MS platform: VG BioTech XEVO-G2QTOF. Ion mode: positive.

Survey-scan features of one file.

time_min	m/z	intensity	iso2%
2.38	158.117	5.3e2	-
2.38	427.161	5.1e2	-
2.38	307.101	4.1e2	-
2.38	384.114	5.2e2	-
2.39	385.116	7.1e2	-
2.39	278.104	4.2e2	-
2.39	171.064	4.2e2	-
2.39	385.111	8.9e2	-
2.40	169.049	4.9e2	-
2.40	139.039	4.8e2	-
2.40	193.073	5.4e2	-
2.41	221.089	4.1e2	-
2.42	267.133	5.7e2	-
2.42	221.127	8.0e2	-
2.42	556.207	4.2e2	-
2.42	355.147	1.0e3	-
2.43	322.213	4.6e2	-
2.44	605.283	1.1e3	-
2.44	182.081	9.5e2	-
2.44	265.118	8.8e2	-
2.44	221.132	4.9e2	-
2.45	130.964	5.0e2	-
2.45	605.225	9.0e2	-
2.45	337.136	5.8e2	-
2.46	517.155	9.8e2	-
2.46	203.138	5.6e2	-
2.46	371.096	4.8e2	-
2.46	164.045	4.1e2	-
2.47	355.102	9.2e2	-
2.48	193.070	5.1e2	-
2.50	236.148	4.2e2	-
2.51	141.959	5.2e2	-
2.51	658.152	4.3e2	-
2.52	182.985	5.7e2	-
2.52	128.950	4.9e2	-
2.52	235.061	5.6e2	-
2.52	117.055	4.5e2	-
2.53	158.003	5.4e2	-
2.55	605.227	4.2e2	-
2.56	213.075	9.5e2	-
